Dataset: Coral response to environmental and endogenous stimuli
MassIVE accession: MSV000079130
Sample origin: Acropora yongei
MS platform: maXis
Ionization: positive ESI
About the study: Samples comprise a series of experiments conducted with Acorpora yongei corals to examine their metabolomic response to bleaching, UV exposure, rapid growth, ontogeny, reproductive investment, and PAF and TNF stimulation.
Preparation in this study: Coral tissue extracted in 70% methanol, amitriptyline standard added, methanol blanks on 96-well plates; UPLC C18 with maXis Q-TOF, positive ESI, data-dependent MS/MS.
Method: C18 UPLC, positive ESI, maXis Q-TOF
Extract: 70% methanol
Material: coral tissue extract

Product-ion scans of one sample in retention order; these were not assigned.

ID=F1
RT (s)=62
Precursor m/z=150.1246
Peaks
135.1044 : 999, 120.0820 : 261, 134.0979 : 260
133.0930 : 176, 136.1079 : 172, 107.0748 : 169
134.9431 : 103, 134.9801 : 103, 137.1111 : 100
121.0818 : 89, 106.0652 : 84, 116.9311 : 66
136.0830 : 41

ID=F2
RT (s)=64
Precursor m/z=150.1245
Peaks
135.1030 : 999, 134.0953 : 363, 120.0824 : 190
136.1075 : 136, 134.9417 : 95, 119.0690 : 89
138.0869 : 87, 150.1247 : 84, 148.1082 : 83
92.0461 : 81, 90.9837 : 80, 124.0719 : 80
106.0631 : 70, 133.1091 : 70, 94.0638 : 69
95.0702 : 69, 107.0763 : 69, 128.9878 : 67
115.0533 : 66, 139.0029 : 58, 134.8229 : 46
116.9266 : 40

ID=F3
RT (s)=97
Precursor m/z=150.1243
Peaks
135.1044 : 999, 134.0963 : 545, 136.1076 : 432
150.1279 : 344, 120.0822 : 166, 121.0835 : 138
134.9451 : 138, 110.0075 : 134, 122.0911 : 118
105.0691 : 94, 148.1103 : 70

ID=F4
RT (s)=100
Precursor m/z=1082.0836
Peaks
161.1080 : 999, 144.0806 : 567, 143.0701 : 214
1021.9662 : 193, 115.0531 : 169, 91.0538 : 163
267.1147 : 154, 117.0620 : 142, 809.6568 : 136
761.7321 : 109, 133.0813 : 106, 287.7901 : 100
780.0660 : 94, 145.0815 : 78, 144.1696 : 57
926.1064 : 48

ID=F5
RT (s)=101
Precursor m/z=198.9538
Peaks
156.9613 : 999, 174.9750 : 806, 176.9784 : 631
158.9721 : 487, 122.9476 : 481, 140.9575 : 469
138.9523 : 454, 134.9417 : 343, 140.9855 : 202
120.9440 : 187, 177.9768 : 187, 139.9548 : 181
169.9684 : 169, 151.9515 : 162, 166.9565 : 162
131.9749 : 150, 116.9320 : 141, 182.8983 : 138
192.9814 : 138, 194.9854 : 138, 168.9606 : 110
169.9243 : 89, 159.8087 : 58, 139.0897 : 55

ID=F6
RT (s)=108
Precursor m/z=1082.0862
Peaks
161.1071 : 999, 144.0806 : 799, 145.0835 : 362
162.1092 : 274, 117.0621 : 177, 817.7701 : 168
116.0630 : 143, 915.7134 : 128, 852.9421 : 120
142.9465 : 106, 809.0744 : 106, 161.9973 : 97
852.6573 : 94, 865.6952 : 88, 922.0297 : 77
923.9464 : 49, 939.5588 : 46

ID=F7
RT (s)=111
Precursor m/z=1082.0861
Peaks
144.0799 : 999, 161.1088 : 782, 145.0861 : 104
162.1093 : 77, 156.0721 : 73, 157.0832 : 69
116.0610 : 65, 163.1038 : 59, 143.0680 : 57
909.4440 : 54, 985.5944 : 48, 145.8523 : 44
948.5427 : 44, 978.2231 : 43, 1034.9886 : 36
929.5760 : 29

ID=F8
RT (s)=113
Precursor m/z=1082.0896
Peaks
144.0810 : 999, 161.1082 : 627, 162.1097 : 210
931.6527 : 93, 115.0555 : 91, 146.0880 : 91
157.0882 : 89, 145.0828 : 84, 117.0623 : 77
225.1495 : 77, 143.0763 : 75, 408.2654 : 71
921.1673 : 66, 921.9587 : 60, 146.1506 : 58
922.0056 : 53

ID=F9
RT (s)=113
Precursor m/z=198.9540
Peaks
138.9515 : 999, 122.9501 : 625, 156.9611 : 601
176.9832 : 322, 140.9559 : 301, 158.9689 : 298
150.9514 : 291, 96.9364 : 285, 174.9731 : 249
116.9330 : 210, 170.9663 : 191, 178.9260 : 185
123.9501 : 179, 120.9526 : 167, 192.9760 : 167
148.9597 : 164, 141.9609 : 149, 196.9106 : 143
123.0809 : 134, 157.9675 : 128, 175.9727 : 128
101.9513 : 112, 134.9455 : 112, 118.9345 : 100
175.0710 : 100, 157.8974 : 61, 175.1210 : 55

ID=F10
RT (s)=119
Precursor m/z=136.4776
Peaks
116.9302 : 999, 134.9418 : 325, 107.9673 : 260
121.0905 : 253, 107.0696 : 215, 124.9752 : 215
133.9990 : 212, 108.9643 : 205, 97.9578 : 198
117.9271 : 192, 101.9450 : 164, 133.9828 : 161
133.9575 : 157, 118.9322 : 133, 128.9853 : 79

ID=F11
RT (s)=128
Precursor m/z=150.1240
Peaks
135.1035 : 999, 134.0966 : 804, 136.1059 : 394
150.1277 : 335, 120.0804 : 221, 107.0697 : 143
118.0698 : 139, 117.0642 : 134, 148.1055 : 114
91.0424 : 109, 108.0811 : 95, 137.1574 : 90
105.0732 : 80, 134.8758 : 58

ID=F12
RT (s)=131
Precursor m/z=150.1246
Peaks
135.1027 : 999, 134.0962 : 605, 150.1242 : 252
137.1132 : 179, 88.9130 : 168, 128.9876 : 163
93.0703 : 155, 142.9869 : 145, 117.0535 : 137
107.0882 : 126, 120.0786 : 124, 91.0519 : 121
136.1014 : 118, 104.0061 : 113, 106.0036 : 92
134.1189 : 68, 137.0759 : 53

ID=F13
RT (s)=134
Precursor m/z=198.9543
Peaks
174.9723 : 999, 122.9482 : 500, 156.9608 : 382
176.9807 : 346, 140.9578 : 343, 175.9755 : 331
158.9695 : 289, 99.0284 : 193, 176.8951 : 184
132.9530 : 178, 116.9330 : 175, 157.9587 : 175
192.9896 : 165, 120.9522 : 162, 108.0109 : 160
110.0057 : 156, 96.9402 : 150, 116.9739 : 150
113.9607 : 147, 141.9584 : 135, 138.9531 : 129
134.9456 : 123

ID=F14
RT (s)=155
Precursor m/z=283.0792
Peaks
136.0613 : 999, 239.9270 : 156, 260.9097 : 154
217.8835 : 136, 222.0749 : 136, 152.9402 : 133
239.9794 : 129, 232.9985 : 127, 240.1459 : 127
224.9133 : 120, 265.1055 : 120, 226.9085 : 118
99.0463 : 115, 241.1153 : 113, 137.0527 : 111
211.9232 : 111, 232.9348 : 104, 236.0004 : 104
224.2124 : 102, 251.1214 : 102, 243.0320 : 99
164.1193 : 93, 190.9381 : 93, 194.0028 : 90
205.0868 : 90, 146.9937 : 75, 150.9530 : 68
119.0320 : 45

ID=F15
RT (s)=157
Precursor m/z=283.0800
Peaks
136.0615 : 999, 137.0630 : 393, 152.0550 : 244
257.1753 : 237, 244.9286 : 228, 125.0961 : 212
149.0423 : 197, 246.1479 : 184, 95.0839 : 181
167.0081 : 181, 226.9448 : 169, 281.1349 : 162
243.8925 : 159, 217.0419 : 153, 185.9308 : 150
195.9149 : 150, 247.9779 : 147, 122.1047 : 144
228.9189 : 144, 184.0361 : 140, 198.9097 : 137
237.8787 : 134, 119.0366 : 131, 152.9404 : 131
222.9035 : 128, 240.9704 : 128, 241.8889 : 125
234.9411 : 115

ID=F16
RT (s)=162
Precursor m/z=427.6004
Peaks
136.0636 : 999, 112.0500 : 638, 216.0861 : 267
403.7218 : 264, 406.9111 : 257, 94.0406 : 229
343.2191 : 198, 385.1696 : 198, 386.8769 : 198
274.1708 : 194, 346.8456 : 194, 214.0611 : 187
101.0749 : 184, 367.1339 : 184, 200.1887 : 180
314.1945 : 180, 202.0685 : 177, 255.0221 : 177
387.8503 : 177, 404.8728 : 177, 357.0568 : 173
369.8233 : 173, 330.9028 : 170, 332.0756 : 170
326.9037 : 166, 346.9049 : 166, 388.7125 : 166
113.0469 : 163

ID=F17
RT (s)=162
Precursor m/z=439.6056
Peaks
136.0617 : 999, 216.0877 : 312, 136.0901 : 236
362.0305 : 233, 357.2298 : 210, 326.3642 : 204
265.1414 : 201, 330.8087 : 190, 358.8906 : 190
147.0783 : 187, 414.7529 : 185, 323.0612 : 170
411.7752 : 170, 437.2110 : 165, 349.9176 : 159
143.1167 : 153, 332.0814 : 153, 180.9335 : 150
158.9620 : 148, 104.0498 : 142, 209.0763 : 142
267.9421 : 142, 342.3790 : 142, 416.1199 : 139
155.1163 : 136, 217.1030 : 133, 129.1049 : 131
314.0922 : 128

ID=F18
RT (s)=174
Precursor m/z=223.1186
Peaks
144.0824 : 999, 134.9386 : 303, 115.0526 : 282
143.0748 : 248, 97.9724 : 170, 119.0431 : 167
125.0672 : 167, 145.0837 : 167, 117.0643 : 154
104.0641 : 151, 135.0797 : 151, 116.0589 : 146
97.0325 : 138, 135.0057 : 133, 141.0613 : 133
116.9289 : 130, 141.9586 : 125, 201.9697 : 117
101.9466 : 115, 185.0878 : 115, 156.9736 : 112
105.0695 : 110, 155.0570 : 107, 170.9560 : 104
148.9452 : 86, 174.9815 : 86, 143.0015 : 83
207.1243 : 76

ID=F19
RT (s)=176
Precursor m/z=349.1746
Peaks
176.0811 : 999, 303.0908 : 833, 242.9052 : 760
141.1063 : 729, 95.0587 : 708, 200.1421 : 708
234.9076 : 708, 239.1173 : 708, 157.0159 : 687
319.1281 : 687, 173.1278 : 656, 216.0722 : 656
186.0177 : 624, 240.1463 : 624, 307.8841 : 624
102.0538 : 614, 129.1044 : 593, 207.0727 : 593
160.9935 : 583, 110.0737 : 572, 226.0852 : 562
275.1209 : 562, 239.8966 : 552, 258.9529 : 552
139.0100 : 541, 215.8850 : 531, 223.9834 : 531
230.1491 : 531

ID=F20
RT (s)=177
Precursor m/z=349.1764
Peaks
349.1815 : 999, 133.0520 : 250, 183.9310 : 250
120.0791 : 241, 321.3829 : 224, 136.0787 : 210
116.0715 : 207, 253.1598 : 207, 154.0477 : 204
172.9265 : 197, 189.0277 : 190, 221.0388 : 190
253.1320 : 180, 219.0166 : 174, 253.9813 : 174
261.9305 : 174, 217.0858 : 170, 279.8986 : 170
280.9017 : 170, 112.9181 : 160, 270.6992 : 154
162.1067 : 150, 195.9403 : 150, 229.1631 : 147
130.0890 : 144, 127.0852 : 140, 107.0701 : 137
130.0481 : 137

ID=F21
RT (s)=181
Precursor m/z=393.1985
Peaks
245.1244 : 999, 155.9178 : 985, 181.0885 : 957
110.0703 : 942, 388.2610 : 928, 391.1368 : 914
120.0832 : 900, 182.1426 : 844, 145.0433 : 816
129.1030 : 773, 150.0643 : 760, 255.1172 : 760
149.0250 : 745, 257.9126 : 745, 283.1367 : 745
159.0973 : 731, 272.1738 : 731, 286.8896 : 731
152.1437 : 717, 274.1540 : 717, 154.9476 : 703
191.0673 : 675, 240.9298 : 675, 290.9524 : 675
234.1177 : 661, 338.2447 : 661, 373.1755 : 661
345.0795 : 647

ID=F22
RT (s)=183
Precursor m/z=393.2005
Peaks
323.3793 : 999, 308.9844 : 870, 232.9164 : 846
225.1162 : 811, 256.8876 : 787, 265.1097 : 764
199.0890 : 728, 216.9268 : 728, 295.1907 : 728
127.0399 : 693, 141.1012 : 669, 261.9393 : 669
357.2482 : 669, 129.1030 : 658, 223.0844 : 658
387.1128 : 658, 139.0332 : 623, 198.9402 : 623
370.3015 : 623, 281.0976 : 611, 288.0335 : 611
311.1642 : 611, 312.9219 : 611, 313.9085 : 599
169.1338 : 588, 175.0944 : 588, 228.1362 : 575
244.1377 : 575

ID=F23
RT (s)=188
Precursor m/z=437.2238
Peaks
256.9675 : 999, 310.0910 : 999, 251.0900 : 944
419.1374 : 917, 337.1404 : 903, 129.1031 : 890
370.7039 : 876, 297.8983 : 862, 200.1069 : 835
247.0633 : 835, 112.9855 : 821, 175.8669 : 821
195.0993 : 794, 120.0461 : 780, 158.1424 : 780
200.1379 : 780, 201.0004 : 766, 171.1483 : 753
226.1507 : 753, 257.0984 : 753, 314.2014 : 753
345.1758 : 753, 236.0066 : 739, 411.0766 : 739
120.0831 : 725, 156.1167 : 725, 243.1034 : 725
347.1717 : 725

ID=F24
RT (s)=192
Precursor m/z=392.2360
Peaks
266.9267 : 999, 172.0949 : 973, 283.1370 : 910
334.7063 : 898, 172.1210 : 885, 202.0685 : 873
317.2073 : 873, 263.9405 : 784, 130.0887 : 771
149.0981 : 771, 327.1520 : 746, 212.1059 : 733
231.9094 : 733, 272.1742 : 733, 298.1768 : 733
301.9448 : 733, 320.7207 : 733, 327.1916 : 733
280.1578 : 720, 149.0266 : 708, 338.0914 : 708
356.8876 : 708, 125.0337 : 695, 112.0841 : 670
273.2094 : 670, 390.3269 : 670, 231.1463 : 657
377.6799 : 657

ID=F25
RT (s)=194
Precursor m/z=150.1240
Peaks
135.1037 : 999, 134.0979 : 441, 120.0821 : 363
150.1279 : 146, 136.1063 : 132, 136.0761 : 76
104.9022 : 74, 106.0693 : 70, 107.0727 : 70
103.0494 : 64, 118.0642 : 63, 136.0505 : 60
116.9310 : 55, 122.0936 : 55, 93.0666 : 53
108.0793 : 51, 133.9210 : 50, 108.9064 : 49
130.8867 : 40, 117.0580 : 38, 94.0619 : 29
134.1537 : 29

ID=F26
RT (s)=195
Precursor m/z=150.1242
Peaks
135.1035 : 999, 134.0970 : 555, 150.1252 : 262
120.0828 : 213, 124.0742 : 166, 103.0548 : 148
91.0540 : 96, 94.0831 : 90, 93.0686 : 88
136.1041 : 88, 117.0731 : 84, 92.0461 : 79
94.0658 : 79, 132.0779 : 75, 117.0558 : 69
104.0600 : 67, 107.0781 : 67, 121.0870 : 65
122.0167 : 64, 137.1065 : 61, 133.0793 : 60
122.9219 : 58, 134.9362 : 52, 133.0013 : 33
136.1736 : 31

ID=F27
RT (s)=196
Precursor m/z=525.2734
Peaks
136.0691 : 999, 127.0581 : 776, 424.8244 : 757
447.2175 : 728, 253.1093 : 718, 495.2382 : 679
305.1452 : 660, 103.0534 : 640, 139.0733 : 640
169.1340 : 640, 186.1237 : 631, 191.0675 : 631
408.8687 : 601, 159.1151 : 582, 217.0678 : 582
251.1293 : 582, 204.9274 : 572, 257.0858 : 553
277.1168 : 553, 297.1639 : 544, 198.1245 : 533
184.1035 : 524, 280.1212 : 524, 104.0539 : 514
226.8638 : 514, 280.9279 : 514, 387.0782 : 514
466.2197 : 514

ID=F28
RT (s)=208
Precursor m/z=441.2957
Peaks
185.1637 : 999, 213.1599 : 756, 229.1535 : 462
116.0717 : 239, 186.1703 : 172, 120.0853 : 163
222.1432 : 163, 397.2141 : 156, 364.2414 : 154
213.1244 : 145, 275.1667 : 140, 219.9566 : 138
211.0666 : 135, 199.1823 : 133, 214.1623 : 131
231.0706 : 129, 251.0932 : 129, 277.9668 : 129
283.8875 : 124, 302.0345 : 124, 337.1917 : 124
230.1609 : 122, 336.2020 : 122, 129.0760 : 117
153.1027 : 117, 157.0207 : 117, 115.0746 : 113
242.9173 : 113

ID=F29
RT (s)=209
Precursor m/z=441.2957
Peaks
213.1574 : 999, 185.1661 : 859, 116.0721 : 768
229.1521 : 394, 214.1649 : 247, 281.1413 : 247
352.9771 : 247, 199.1774 : 228, 392.7606 : 228
257.9481 : 225, 273.0384 : 218, 109.1059 : 215
259.9850 : 208, 305.1904 : 202, 186.1682 : 199
195.0995 : 199, 383.8116 : 195, 203.0230 : 189
337.4148 : 189, 392.1968 : 189, 304.3426 : 182
207.0725 : 179, 357.2449 : 179, 129.0240 : 176
363.2471 : 176, 191.9213 : 169, 217.0883 : 169
313.8348 : 166

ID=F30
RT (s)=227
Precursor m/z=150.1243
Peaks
135.1042 : 999, 134.0970 : 568, 150.1281 : 212
120.0810 : 180, 136.1094 : 131, 106.0643 : 111
116.9303 : 104, 94.0755 : 74, 114.1267 : 60
121.0775 : 55, 118.0615 : 53, 121.0033 : 53
105.0042 : 49, 95.0858 : 47, 105.0539 : 47
122.0982 : 47, 93.0686 : 41, 135.0566 : 40
107.0747 : 39, 136.9645 : 38, 118.9845 : 35
103.0495 : 26, 135.1607 : 25, 134.1722 : 22

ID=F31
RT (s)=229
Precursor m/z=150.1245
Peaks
135.1040 : 999, 134.0965 : 519, 120.0802 : 285
150.1264 : 199, 136.1062 : 172, 106.0632 : 82
121.0844 : 67, 116.9333 : 63, 117.9316 : 56
108.0730 : 48, 134.9407 : 42, 94.0734 : 41
119.0744 : 40, 103.0598 : 38, 104.0071 : 33
107.0739 : 31, 139.0662 : 29, 137.0598 : 27

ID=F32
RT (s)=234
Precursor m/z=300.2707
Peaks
140.1443 : 999, 264.2491 : 242, 263.7406 : 231
190.9548 : 210, 210.9280 : 190, 137.1018 : 187
155.0321 : 187, 220.9585 : 184, 123.1155 : 181
149.1311 : 175, 225.1584 : 175, 121.0995 : 172
169.0357 : 169, 235.1711 : 164, 126.0662 : 161
241.1032 : 161, 158.9972 : 155, 189.9743 : 155
225.9116 : 152, 283.1539 : 152, 255.8715 : 149
109.1017 : 143, 113.0576 : 143, 47.0277 : 140
123.0433 : 134, 241.9476 : 134, 188.0262 : 131
256.8944 : 131

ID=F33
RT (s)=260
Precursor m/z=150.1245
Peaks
135.1033 : 999, 134.0970 : 570, 136.1077 : 260
120.0807 : 161, 150.1273 : 120, 108.0785 : 95
121.0846 : 90, 118.0635 : 86, 106.0659 : 73
133.0876 : 68, 123.1028 : 68, 134.0683 : 63
105.0585 : 53, 106.9813 : 50, 117.0648 : 50
100.8549 : 46, 122.0870 : 44, 119.0864 : 40
107.0752 : 40, 126.9660 : 39, 120.9921 : 35
132.9025 : 35, 91.0501 : 35, 93.0551 : 34
116.9306 : 31, 134.0499 : 30, 135.1767 : 26

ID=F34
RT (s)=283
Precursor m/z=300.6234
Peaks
253.1362 : 999, 123.1162 : 765, 163.1470 : 749
153.0888 : 585, 231.1481 : 546, 243.1192 : 539
237.1885 : 531, 252.7644 : 523, 251.0619 : 500
186.1099 : 476, 109.1018 : 460, 232.9229 : 453
145.1011 : 445, 235.1257 : 445, 222.1387 : 437
241.0724 : 421, 125.0582 : 406, 129.8778 : 406
166.9387 : 406, 194.9087 : 406, 128.9970 : 390
189.1413 : 390, 158.9646 : 382, 257.0859 : 382

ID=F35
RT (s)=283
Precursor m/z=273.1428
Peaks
244.1304 : 999, 249.1891 : 569, 230.0464 : 539
231.1414 : 539, 197.1034 : 525, 141.0518 : 496
107.0555 : 489, 169.0642 : 474, 235.1760 : 474
253.1283 : 467, 152.0433 : 460, 113.9857 : 445
201.0204 : 445, 109.0643 : 438, 117.9990 : 438
187.0805 : 430, 191.0814 : 430, 254.1427 : 423
108.9937 : 408, 147.1122 : 408, 150.0816 : 408
174.0061 : 408, 206.0944 : 408, 188.9197 : 401

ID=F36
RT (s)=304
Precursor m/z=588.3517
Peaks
184.0746 : 999, 438.0146 : 198, 99.0780 : 179
225.1494 : 179, 405.2976 : 177, 173.0387 : 169
331.2663 : 169, 375.1817 : 169, 139.0029 : 166
255.1207 : 161, 295.1876 : 161, 403.1543 : 155
213.1623 : 150, 261.1125 : 142, 546.7957 : 142
107.9655 : 140, 169.0874 : 140, 123.0764 : 134
295.1227 : 134, 328.1427 : 134, 340.8268 : 134
428.8332 : 134, 370.8866 : 129, 423.3244 : 129
159.0699 : 127, 149.1346 : 124, 353.1902 : 121
303.1633 : 119

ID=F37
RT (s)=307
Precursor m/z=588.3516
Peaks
184.0732 : 999, 185.0748 : 260, 104.1070 : 224
193.1309 : 164, 259.1226 : 164, 233.1205 : 149
163.9998 : 143, 495.8366 : 143, 197.0822 : 139
361.1074 : 132, 405.2932 : 132, 475.1055 : 126
177.0860 : 122, 149.0982 : 120, 166.0604 : 120
511.2839 : 120, 407.2929 : 113, 186.0801 : 109
332.2699 : 107, 401.2029 : 107, 283.1573 : 105
389.2035 : 105, 353.1979 : 100, 403.1785 : 98
406.1410 : 98, 429.3736 : 98, 502.1984 : 96
548.2676 : 94

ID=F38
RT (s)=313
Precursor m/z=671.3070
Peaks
669.3141 : 999, 581.8441 : 477, 399.1930 : 431
409.2520 : 405, 484.8160 : 392, 311.1969 : 379
444.0173 : 379, 582.5164 : 379, 426.2623 : 353
538.2123 : 353, 195.1027 : 346, 365.2155 : 346
509.2752 : 346, 201.1224 : 340, 607.1435 : 340
508.8172 : 333, 267.1258 : 327, 460.8477 : 327
467.9455 : 320, 375.1749 : 313, 497.7582 : 313
641.7336 : 313, 109.9685 : 307, 163.0533 : 300
220.1728 : 300, 349.1632 : 294, 669.2314 : 294
204.1508 : 287

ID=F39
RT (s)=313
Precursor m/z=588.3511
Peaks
184.0751 : 999, 571.3689 : 236, 344.1498 : 228
175.1266 : 200, 204.1110 : 189, 124.9962 : 183
405.3129 : 180, 445.2469 : 172, 406.2966 : 169
525.7134 : 169, 349.1409 : 163, 133.0774 : 160
153.0859 : 160, 109.1041 : 158, 349.2748 : 158
473.8838 : 155, 95.0821 : 152, 247.0547 : 149
390.8589 : 149, 291.8605 : 146, 401.2235 : 146
434.8559 : 144, 585.2720 : 144, 181.1241 : 141
224.0702 : 141, 185.0773 : 138, 331.2657 : 138
311.1618 : 135

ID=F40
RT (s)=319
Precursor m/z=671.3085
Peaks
173.0986 : 999, 329.8460 : 874, 175.1102 : 806
235.1755 : 761, 181.0885 : 715, 211.1329 : 715
174.1239 : 704, 225.1640 : 591, 669.3583 : 591
299.1910 : 579, 312.1373 : 568, 364.2296 : 568
382.0819 : 568, 457.1960 : 568, 497.2058 : 568
311.9299 : 545, 437.3186 : 545, 496.7710 : 523
370.1942 : 500, 388.9004 : 500, 413.2419 : 500
445.2955 : 477, 484.1877 : 466, 609.3448 : 466
296.1248 : 443, 509.8347 : 443, 507.6128 : 432
555.3350 : 432

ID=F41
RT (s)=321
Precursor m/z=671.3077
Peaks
215.1776 : 999, 257.1907 : 670, 229.1951 : 478
239.1771 : 454, 175.1489 : 449, 216.1841 : 446
173.0946 : 414, 163.1486 : 367, 131.0837 : 352
133.0994 : 352, 213.1652 : 347, 173.1325 : 329
147.1157 : 320, 95.0838 : 318, 275.1981 : 306
159.1227 : 288, 121.1020 : 277, 187.1122 : 277
155.0679 : 262, 493.2813 : 262, 145.0512 : 256
187.1480 : 250, 176.1549 : 248, 117.0472 : 236
197.1396 : 227, 96.8757 : 204, 117.0688 : 204
349.2281 : 204

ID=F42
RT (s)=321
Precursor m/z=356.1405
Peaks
275.1219 : 999, 156.0369 : 521, 147.0309 : 463
228.0588 : 440, 356.1455 : 360, 158.9946 : 328
191.0212 : 287, 314.1500 : 255, 191.0427 : 240
167.0285 : 215, 219.0555 : 210, 313.1516 : 206
252.1254 : 189, 194.0957 : 173, 183.0465 : 159
331.1518 : 159, 193.1256 : 146, 261.0253 : 145
132.0253 : 136, 155.0295 : 136, 113.0013 : 134
118.0289 : 132, 321.0646 : 130, 237.0296 : 125
242.9168 : 125, 203.0938 : 123, 227.0195 : 123
235.0507 : 123

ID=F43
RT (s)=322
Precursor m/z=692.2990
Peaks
258.1973 : 999, 670.8109 : 917, 216.1831 : 901
253.9965 : 852, 240.1830 : 835, 219.1015 : 803
494.2818 : 803, 505.2665 : 770, 155.1113 : 753
377.1887 : 753, 626.2130 : 737, 415.2190 : 704
551.2675 : 704, 608.1523 : 704, 403.3379 : 671
452.8281 : 671, 328.9181 : 655, 596.8144 : 655
393.0602 : 639, 458.1587 : 639, 403.2180 : 622
464.8324 : 622, 585.8096 : 622, 351.2143 : 590
325.2002 : 557, 539.1899 : 557, 595.3519 : 541
434.8214 : 524

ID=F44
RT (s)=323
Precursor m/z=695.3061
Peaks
427.2679 : 999, 293.1324 : 967, 483.1241 : 951
169.0846 : 872, 220.0479 : 872, 307.0842 : 856
363.1176 : 840, 253.1438 : 824, 281.1810 : 793
437.2479 : 793, 449.1802 : 793, 555.3162 : 793
263.0969 : 761, 325.1748 : 761, 356.8947 : 761
523.1865 : 761, 533.2721 : 761, 377.8882 : 729
468.1504 : 729, 494.1220 : 729, 338.1714 : 713
375.1387 : 713, 402.0715 : 713, 133.9922 : 697
139.1107 : 697, 407.1636 : 697, 526.7842 : 697
673.3384 : 697

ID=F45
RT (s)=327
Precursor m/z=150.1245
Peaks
135.1042 : 999, 134.0963 : 506, 150.1274 : 209
120.0806 : 203, 136.1070 : 66, 107.0708 : 60
106.0680 : 58, 133.0885 : 50, 116.9374 : 38
117.0515 : 36, 121.0798 : 33, 118.0678 : 33
94.0657 : 31, 148.1107 : 30, 119.0712 : 30
93.0685 : 28, 105.0551 : 28, 137.1214 : 25
108.0793 : 20

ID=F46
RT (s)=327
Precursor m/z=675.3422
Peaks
259.2072 : 999, 175.1497 : 858, 159.1178 : 646
351.2540 : 628, 241.1937 : 623, 161.1323 : 553
163.0578 : 452, 163.1477 : 413, 215.1796 : 413
133.0995 : 359, 135.1164 : 285, 231.2082 : 285
333.2439 : 281, 149.1333 : 250, 119.0850 : 227
171.1183 : 227, 176.1496 : 227, 257.1918 : 227
134.1029 : 223, 277.2137 : 223, 91.0558 : 206
135.0819 : 206, 260.2050 : 206, 239.1779 : 200
175.1221 : 196, 187.1430 : 194, 242.1990 : 190
147.1172 : 186

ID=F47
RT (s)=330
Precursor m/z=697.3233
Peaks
695.3176 : 999, 533.3043 : 389, 213.0545 : 384
433.1999 : 335, 446.2578 : 329, 407.2399 : 302
181.0859 : 297, 571.2050 : 297, 596.7993 : 297
209.0818 : 292, 104.0517 : 286, 464.8406 : 286
629.9731 : 259, 255.1172 : 254, 387.1989 : 254
145.1056 : 248, 445.2956 : 248, 589.2534 : 243
605.1176 : 243, 695.4180 : 243, 221.1564 : 238
267.1182 : 238, 353.1860 : 238, 173.1563 : 232
467.1949 : 232, 681.3304 : 232, 383.2343 : 227
384.0217 : 227

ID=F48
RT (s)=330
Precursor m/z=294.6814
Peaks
184.0737 : 999, 179.1481 : 586, 124.9997 : 369
117.9977 : 290, 218.9069 : 201, 110.1017 : 198
107.0854 : 193, 268.8971 : 193, 136.1246 : 187
271.0816 : 182, 104.1086 : 176, 175.1550 : 176
277.1144 : 176, 135.1257 : 174, 185.0751 : 160
158.9794 : 157, 216.1858 : 155, 116.9803 : 149
237.1208 : 149, 193.1222 : 147, 199.1536 : 147
293.1557 : 147, 124.0829 : 144, 261.1861 : 144
154.0447 : 141, 181.1528 : 141, 277.1376 : 141
109.0641 : 138

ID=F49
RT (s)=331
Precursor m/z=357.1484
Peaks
276.1306 : 999, 195.1021 : 458, 156.0365 : 374
293.0541 : 351, 275.0463 : 314, 98.9749 : 255
120.0896 : 242, 228.0558 : 240, 234.0385 : 231
112.9897 : 205, 355.1711 : 188, 299.9006 : 171
105.0162 : 154, 133.0991 : 152, 285.1360 : 152
317.8708 : 152, 107.0915 : 150, 161.0715 : 150
243.0195 : 148, 219.0462 : 143, 290.8912 : 143
185.1064 : 141, 247.1070 : 141, 182.0325 : 139
223.0962 : 139, 93.0665 : 137, 117.0212 : 137
275.1236 : 137

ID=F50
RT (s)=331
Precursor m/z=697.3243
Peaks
357.1599 : 999, 535.2872 : 999, 695.3386 : 892
106.0140 : 572, 305.0688 : 526, 109.1080 : 511
276.1186 : 496, 448.8900 : 496, 396.9328 : 473
440.1331 : 473, 335.2177 : 465, 455.1140 : 458
592.8153 : 450, 533.3005 : 442, 340.1255 : 435
209.0821 : 412, 195.0989 : 404, 399.2000 : 404
219.0545 : 397, 261.0579 : 397, 442.8387 : 397
540.0502 : 397, 237.0781 : 389, 317.1436 : 389
358.1596 : 389, 181.0888 : 381, 441.2486 : 374
445.2921 : 374

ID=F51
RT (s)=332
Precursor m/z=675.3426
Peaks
259.2047 : 999, 241.1958 : 518, 161.1307 : 483
163.0598 : 455, 351.2579 : 370, 175.1452 : 266
260.2105 : 247, 105.0686 : 217, 165.1307 : 204
145.1038 : 200, 147.1154 : 178, 163.1078 : 178
199.1456 : 174, 145.0508 : 166, 121.1009 : 153
157.1056 : 142, 461.3552 : 131, 503.9614 : 131
123.1228 : 129, 167.1135 : 127, 437.0281 : 127
474.8363 : 127, 143.1085 : 125, 145.0723 : 125
110.9974 : 123, 213.1710 : 122, 163.1448 : 120
265.1738 : 118
